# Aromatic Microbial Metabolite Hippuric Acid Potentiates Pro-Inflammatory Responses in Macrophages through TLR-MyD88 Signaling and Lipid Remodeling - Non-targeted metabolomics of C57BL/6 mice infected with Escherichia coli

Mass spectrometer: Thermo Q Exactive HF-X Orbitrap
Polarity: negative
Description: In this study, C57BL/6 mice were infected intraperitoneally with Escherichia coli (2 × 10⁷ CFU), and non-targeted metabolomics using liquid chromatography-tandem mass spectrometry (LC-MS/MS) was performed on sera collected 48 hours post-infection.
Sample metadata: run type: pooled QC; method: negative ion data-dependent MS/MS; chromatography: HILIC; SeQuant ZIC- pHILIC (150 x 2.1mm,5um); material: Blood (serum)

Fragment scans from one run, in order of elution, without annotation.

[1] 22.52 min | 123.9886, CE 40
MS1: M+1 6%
mass,height
115.042,100
82.008,81
83.107,80
71.034,73

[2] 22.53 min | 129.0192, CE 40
mass,height
55.020,100
95.828,99
59.601,94
117.516,88
88.964,88
101.785,86
53.564,82

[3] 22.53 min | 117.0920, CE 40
mass,height
99.926,100

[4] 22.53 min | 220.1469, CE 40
mass,height
220.147,100
205.124,30
148.053,6
177.129,1
55.044,1
55.047,1
106.999,1
55.036,1

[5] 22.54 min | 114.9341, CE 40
mass,height
114.934,100
97.931,32
71.050,3

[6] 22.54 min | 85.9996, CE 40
mass,height
86.000,100
82.345,5
56.244,5
69.061,5

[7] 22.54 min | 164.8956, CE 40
mass,height
164.896,100
149.010,76
121.029,39
147.893,8
74.991,5
91.022,4
136.052,4
150.032,4

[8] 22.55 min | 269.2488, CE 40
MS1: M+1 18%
mass,height
269.249,100
72.884,3

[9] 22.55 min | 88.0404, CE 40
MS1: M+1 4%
mass,height
88.040,100
61.064,34
70.456,33
57.164,33
70.094,32

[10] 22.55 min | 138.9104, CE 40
mass,height
115.921,100
138.911,58
109.026,14
83.964,11

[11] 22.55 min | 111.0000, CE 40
mass,height
111.000,100
65.998,42

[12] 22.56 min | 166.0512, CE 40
mass,height
166.054,100
79.957,59
80.965,4
150.010,1
136.053,1
68.996,1

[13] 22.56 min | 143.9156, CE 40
mass,height
79.589,100
99.333,94
63.703,93
99.925,89
52.857,85
52.532,81

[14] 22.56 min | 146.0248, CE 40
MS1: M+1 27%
mass,height
146.025,100
120.926,21
98.921,18
83.091,16

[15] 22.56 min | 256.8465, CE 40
mass,height
116.928,100
156.896,6
179.862,6
250.043,5
83.050,5
241.249,5

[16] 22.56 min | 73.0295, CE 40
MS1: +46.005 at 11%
mass,height
73.029,100
57.342,2

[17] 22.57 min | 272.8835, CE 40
mass,height
116.929,100
272.883,35
61.988,13
236.863,3
254.873,3
228.931,2
228.909,2
217.870,2
189.235,2
99.926,1

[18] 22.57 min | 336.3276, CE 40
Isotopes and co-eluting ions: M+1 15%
mass,height
336.328,100
274.881,21
150.090,19
191.230,18
115.856,17

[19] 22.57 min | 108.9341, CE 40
mass,height
90.924,100
66.276,22

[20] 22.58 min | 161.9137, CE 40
mass,height
115.921,100
161.914,15
61.988,2
99.926,1

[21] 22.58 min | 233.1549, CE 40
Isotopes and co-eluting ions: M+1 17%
mass,height
233.155,100
169.374,2
57.705,2
221.391,2
121.935,2
105.291,2
51.851,2
212.325,2
120.462,1

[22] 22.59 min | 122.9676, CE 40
mass,height
78.959,100
78.064,88
79.962,76
73.877,70

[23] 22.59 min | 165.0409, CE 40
mass,height
149.010,100
121.030,41
165.041,21
147.893,12
74.991,7
136.052,6
150.031,5

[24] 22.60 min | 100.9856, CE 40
mass,height
56.995,100
60.993,60
88.941,42

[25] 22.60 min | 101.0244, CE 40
mass,height
56.996,100
85.595,63
52.192,59
58.351,54
55.536,53
85.164,51
73.174,48

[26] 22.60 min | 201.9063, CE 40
mass,height
116.929,100
99.926,4
53.152,2
190.983,2
52.631,2
184.668,2

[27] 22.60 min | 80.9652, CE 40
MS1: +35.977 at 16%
mass,height
80.965,100
78.959,9

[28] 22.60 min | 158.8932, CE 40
mass,height
158.893,100
141.891,7
113.097,6
97.066,5
78.959,4
115.076,3
92.995,3
154.959,3
58.080,3
56.011,2

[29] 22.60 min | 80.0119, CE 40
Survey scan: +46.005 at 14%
mass,height
61.988,100
77.686,43

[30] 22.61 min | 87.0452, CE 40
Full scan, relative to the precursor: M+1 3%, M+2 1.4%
mass,height
87.045,100
77.767,4
69.453,4
82.759,4
55.181,4
57.793,3

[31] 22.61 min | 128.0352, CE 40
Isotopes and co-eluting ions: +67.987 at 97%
mass,height
128.035,100
87.037,53
57.089,49
98.379,45
105.155,42
56.168,41

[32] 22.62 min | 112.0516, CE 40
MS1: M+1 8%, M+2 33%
mass,height
112.052,100
79.487,14

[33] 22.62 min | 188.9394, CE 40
mass,height
188.939,100
56.996,61
59.985,15
123.702,14
88.476,11
74.239,10
161.559,10

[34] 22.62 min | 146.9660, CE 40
mass,height
61.988,100
93.807,8

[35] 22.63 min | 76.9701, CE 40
mass,height
76.970,100
59.967,3
59.985,2
64.898,1

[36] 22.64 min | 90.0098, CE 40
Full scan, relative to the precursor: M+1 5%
mass,height
90.010,100
80.397,1
85.264,1
60.439,1

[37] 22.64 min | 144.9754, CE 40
mass,height
118.685,100
75.298,93
97.950,85
120.427,79
122.541,79
79.560,76
72.337,72

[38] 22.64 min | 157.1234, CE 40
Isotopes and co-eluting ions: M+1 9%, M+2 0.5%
mass,height
71.606,100
86.710,95
56.055,87
63.160,86
55.700,76
88.670,76

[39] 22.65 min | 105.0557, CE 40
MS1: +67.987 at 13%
mass,height
90.170,100
59.108,99
71.499,97

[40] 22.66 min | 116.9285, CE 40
mass,height
100.926,100
94.118,3
83.871,3

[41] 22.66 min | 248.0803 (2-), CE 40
mass,height
248.080,100
184.002,75
61.988,16
184.504,9
79.957,7
191.010,6
176.993,5
156.364,4
68.944,4
101.094,4

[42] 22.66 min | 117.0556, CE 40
mass,height
99.926,100

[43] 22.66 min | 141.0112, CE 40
mass,height
141.011,100
110.327,34

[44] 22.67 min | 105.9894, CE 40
mass,height
59.996,100
78.959,54
73.816,20
65.725,17
60.242,15

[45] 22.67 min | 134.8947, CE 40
mass,height
134.895,100
90.923,6
99.926,5
132.151,5

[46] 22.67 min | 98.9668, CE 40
mass,height
91.910,100

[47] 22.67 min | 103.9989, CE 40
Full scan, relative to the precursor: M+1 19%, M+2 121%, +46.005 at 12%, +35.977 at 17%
mass,height
85.318,100
57.729,100
81.222,94
68.839,87

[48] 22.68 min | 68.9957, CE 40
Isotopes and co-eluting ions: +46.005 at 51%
mass,height
68.996,100

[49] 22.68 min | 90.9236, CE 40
mass,height
74.991,100
90.924,15
59.967,7
75.962,2

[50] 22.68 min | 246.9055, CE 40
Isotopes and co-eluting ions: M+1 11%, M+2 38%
mass,height
246.906,100
66.907,4
162.189,4

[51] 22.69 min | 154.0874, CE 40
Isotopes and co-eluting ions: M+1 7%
mass,height
154.087,100
127.026,88
85.004,60
88.000,19
61.988,14
107.926,5
122.035,5
66.010,5
93.108,4

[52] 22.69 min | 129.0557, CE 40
mass,height
60.131,100
107.273,92

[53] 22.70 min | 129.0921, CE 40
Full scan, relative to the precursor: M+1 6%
mass,height
129.092,100
111.456,19
59.151,14

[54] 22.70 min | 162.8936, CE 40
mass,height
162.894,100
116.921,22
133.066,8
145.891,7
56.996,7
122.967,5
61.988,3
147.081,2
135.045,1
101.024,1

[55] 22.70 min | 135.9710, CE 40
mass,height
135.971,100
109.942,29
80.965,21

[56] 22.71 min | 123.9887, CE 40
mass,height
80.838,100
86.307,98
85.504,84

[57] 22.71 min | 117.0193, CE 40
mass,height
99.926,100
51.981,2

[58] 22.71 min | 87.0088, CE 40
mass,height
78.959,100
80.971,80

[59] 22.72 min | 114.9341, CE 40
mass,height
114.934,100
97.931,29
67.085,2

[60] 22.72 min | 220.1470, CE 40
mass,height
220.147,100
205.124,28
148.053,7
55.039,1
204.148,1
55.044,1
55.036,1
